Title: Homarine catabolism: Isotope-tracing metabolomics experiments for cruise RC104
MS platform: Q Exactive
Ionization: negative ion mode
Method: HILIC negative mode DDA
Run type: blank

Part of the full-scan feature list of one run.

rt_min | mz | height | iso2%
14.12 | 315.8829 | 1.7e4 | -
14.12 | 347.8585 | 1.7e4 | -
14.12 | 221.1539 | 1.5e4 | -
14.12 | 92.9276 | 1.3e4 | -
14.14 | 188.9535 | 9.4e4 | -
14.14 | 94.9917 | 5.9e4 | -
14.14 | 212.0175 | 3.8e4 | -
14.14 | 150.9583 | 2.8e4 | -
14.14 | 109.0758 | 2.3e4 | -
14.14 | 118.0077 | 1.4e4 | -
14.14 | 296.8787 | 1.3e4 | -
14.14 | 254.4025 | 1.2e4 | -
14.17 | 134.8649 | 1.6e4 | -
14.17 | 135.9552 | 1.3e4 | -
14.18 | 121.0282 | 1.9e4 | -
14.18 | 312.9015 | 1.8e4 | -
14.18 | 116.0340 | 1.4e4 | -
14.21 | 319.8741 | 2.2e4 | -
14.21 | 158.9553 | 1.7e4 | -
14.21 | 94.9125 | 1.4e4 | -
14.21 | 239.9489 | 1.3e4 | -
14.21 | 116.9385 | 1.2e4 | -
14.23 | 188.9385 | 4.2e4 | -
14.23 | 247.9115 | 2.6e4 | -
14.23 | 130.9626 | 1.3e4 | -
14.25 | 222.9293 | 5.5e4 | -
14.25 | 149.0081 | 4.2e4 | -
14.25 | 198.9554 | 2.4e4 | -
14.25 | 302.8648 | 1.5e4 | -
14.27 | 122.0347 | 3.3e4 | -
14.27 | 90.0084 | 2.3e4 | -
14.27 | 199.1695 | 1.4e4 | -
14.27 | 107.9328 | 1.4e4 | -
14.29 | 256.8901 | 7.9e4 | -
14.29 | 120.0555 | 4.9e4 | -
14.29 | 294.8765 | 3.1e4 | -
14.29 | 129.0909 | 2.4e4 | -
14.29 | 412.8487 | 1.9e4 | -
14.29 | 133.0395 | 1.8e4 | -
14.29 | 303.8760 | 1.7e4 | -
14.29 | 66.0084 | 1.6e4 | -
14.29 | 133.0589 | 1.5e4 | -
14.29 | 198.0780 | 1.3e4 | -
14.31 | 131.0351 | 3.6e4 | -
14.31 | 171.0666 | 3.4e4 | -
14.31 | 177.0772 | 1.8e4 | -
14.31 | 135.0552 | 1.8e4 | -
14.31 | 96.9835 | 1.5e4 | -
14.31 | 123.0188 | 1.2e4 | -
14.31 | 152.0456 | 1.2e4 | -
14.34 | 94.9917 | 6.8e4 | -
14.34 | 94.9629 | 3.9e4 | -
14.34 | 284.2673 | 1.9e4 | -
14.34 | 206.1622 | 1.7e4 | -
14.34 | 157.0104 | 1.3e4 | -
14.36 | 280.9052 | 7.5e4 | -
14.36 | 92.0492 | 3.5e4 | -
14.36 | 150.9583 | 3.1e4 | -
14.36 | 203.9283 | 2.5e4 | -
14.36 | 285.8776 | 2.0e4 | -
14.36 | 277.8894 | 1.8e4 | -
14.36 | 114.9850 | 1.6e4 | -
14.36 | 394.8508 | 1.4e4 | -
14.38 | 120.9711 | 1.4e4 | -
14.38 | 133.9435 | 1.2e4 | -
14.38 | 138.9404 | 1.2e4 | -
14.40 | 264.8993 | 2.5e4 | -
14.40 | 100.0027 | 1.2e4 | -
14.45 | 192.9092 | 9.8e4 | -
14.45 | 176.9316 | 9.7e4 | -
14.45 | 158.9335 | 7.0e4 | -
14.45 | 210.9073 | 3.8e4 | -
14.45 | 226.8855 | 3.1e4 | -
14.45 | 224.9059 | 2.4e4 | -
14.47 | 86.0234 | 4.1e4 | -
14.47 | 111.0551 | 3.7e4 | -
14.47 | 113.0343 | 2.3e4 | -
14.49 | 122.0347 | 5.0e4 | -
14.49 | 146.0236 | 3.1e4 | -
14.51 | 212.0177 | 4.9e4 | -
14.51 | 138.9361 | 3.6e4 | -
14.53 | 80.9639 | 1.0e5 | -
14.53 | 211.2783 | 7.0e4 | -
14.53 | 98.0234 | 4.7e4 | -
14.66 | 226.0538 | 9.9e4 | -
14.67 | 93.0332 | 1.1e5 | -
14.84 | 215.0093 | 8.8e4 | -
14.84 | 332.8377 | 8.4e4 | -
14.86 | 428.8092 | 9.7e4 | -
14.86 | 95.9510 | 8.0e4 | -
14.89 | 61.0014 | 8.4e4 | -
14.92 | 97.0482 | 1.1e5 | -
14.92 | 76.9687 | 9.7e4 | -
14.93 | 115.0752 | 9.0e4 | -
14.93 | 91.0207 | 7.8e4 | -
14.93 | 212.8741 | 6.6e4 | -
14.95 | 212.0173 | 4.5e4 | -
14.97 | 123.9009 | 6.1e4 | -
14.98 | 412.8439 | 3.8e4 | -
15.00 | 74.0234 | 7.3e4 | -
15.00 | 61.0256 | 5.7e4 | -
15.00 | 61.0141 | 5.0e4 | -
15.02 | 124.0504 | 7.6e4 | -
15.02 | 130.0399 | 6.9e4 | -
15.02 | 114.0184 | 3.2e4 | -
15.06 | 131.0351 | 8.9e4 | -
15.06 | 154.9646 | 8.4e4 | -
15.06 | 159.0667 | 6.9e4 | -
15.08 | 212.0171 | 4.1e4 | -
15.08 | 189.0774 | 3.9e4 | -
15.08 | 138.9364 | 3.7e4 | -
15.08 | 88.0027 | 3.4e4 | -
15.10 | 212.0549 | 1.1e5 | -
15.10 | 228.0694 | 2.5e4 | -
15.10 | 409.0005 | 1.4e4 | -
15.14 | 450.7907 | 2.9e4 | -
15.14 | 121.0283 | 2.7e4 | -
15.14 | 184.9754 | 2.4e4 | -
15.14 | 149.0081 | 1.9e4 | -
15.16 | 336.8586 | 4.6e4 | -
15.16 | 134.9599 | 1.3e4 | -
15.16 | 160.9533 | 1.2e4 | -
15.16 | 352.8113 | 1.2e4 | -
15.18 | 165.0184 | 2.2e4 | -
15.18 | 288.8318 | 1.5e4 | -
15.20 | 131.0351 | 6.9e4 | -
15.20 | 336.8461 | 2.6e4 | -
15.22 | 352.8236 | 2.9e4 | -
15.22 | 175.0239 | 1.8e4 | -
15.24 | 312.8468 | 2.8e4 | -
15.24 | 137.9397 | 2.6e4 | -
15.24 | 368.7888 | 1.2e4 | -
15.26 | 238.8910 | 4.3e4 | -
15.26 | 278.8712 | 3.0e4 | -
15.29 | 254.8561 | 5.4e4 | -
15.29 | 238.8783 | 5.2e4 | -
15.29 | 121.0282 | 3.4e4 | -
15.29 | 284.2674 | 1.2e4 | -
15.31 | 143.1066 | 3.4e4 | -
15.31 | 294.8486 | 2.7e4 | -
15.31 | 157.0105 | 1.2e4 | -
15.33 | 132.8667 | 2.8e4 | -
15.33 | 135.0346 | 1.3e4 | -
15.35 | 141.0003 | 9.3e4 | -
15.35 | 148.1121 | 6.2e4 | -
15.35 | 212.1216 | 2.0e4 | -
15.35 | 61.0031 | 1.4e4 | -
15.37 | 61.1149 | 8.7e4 | -
15.37 | 226.8851 | 3.2e4 | -
15.37 | 212.0259 | 2.5e4 | -
15.37 | 260.8732 | 2.2e4 | -
15.37 | 94.9125 | 2.0e4 | -
15.37 | 125.8989 | 1.6e4 | -
15.37 | 106.9424 | 1.4e4 | -
15.37 | 374.7929 | 1.4e4 | -
15.37 | 390.7706 | 1.2e4 | -
15.39 | 131.0351 | 5.4e4 | -
15.39 | 212.1322 | 5.2e4 | -
15.39 | 283.6359 | 4.3e4 | -
15.39 | 283.6310 | 2.5e4 | -
15.39 | 212.1241 | 2.3e4 | -
15.39 | 61.0163 | 2.1e4 | -
15.39 | 154.9124 | 1.5e4 | -
15.39 | 84.0190 | 1.4e4 | -
15.39 | 123.6991 | 1.3e4 | -
15.39 | 394.7954 | 1.2e4 | -
15.41 | 76.9687 | 5.2e4 | -
15.41 | 210.9073 | 4.6e4 | -
15.41 | 184.0065 | 2.2e4 | -
15.41 | 125.8986 | 1.7e4 | -
15.41 | 234.9226 | 1.7e4 | -
15.43 | 61.1150 | 1.1e5 | -
15.43 | 211.2790 | 7.5e4 | -
15.43 | 212.0175 | 5.6e4 | -
15.43 | 164.0456 | 2.4e4 | -
15.43 | 235.1209 | 2.0e4 | -
15.43 | 89.0132 | 2.0e4 | -
15.43 | 200.0933 | 1.9e4 | -
15.43 | 126.0297 | 1.3e4 | -
15.45 | 131.0351 | 7.9e4 | -
15.45 | 212.8741 | 7.3e4 | -
15.45 | 120.9366 | 2.0e4 | -
15.45 | 206.1623 | 1.5e4 | -
15.47 | 68.0128 | 1.0e5 | -
15.47 | 192.9093 | 9.3e4 | -
15.47 | 176.9317 | 7.0e4 | -
15.47 | 69.0081 | 1.9e4 | -
15.47 | 135.0664 | 1.8e4 | -
15.47 | 94.0034 | 1.7e4 | -
15.47 | 328.8242 | 1.5e4 | -
15.47 | 212.1151 | 1.4e4 | -
15.47 | 132.0191 | 1.4e4 | -
15.47 | 61.0091 | 1.3e4 | -
15.47 | 308.8910 | 1.2e4 | -
15.49 | 212.1309 | 5.2e4 | -
15.49 | 112.9980 | 1.7e4 | -
15.49 | 61.0255 | 1.4e4 | -
15.51 | 358.8286 | 2.3e4 | -
15.51 | 63.9912 | 2.0e4 | -
15.51 | 61.0155 | 1.8e4 | -
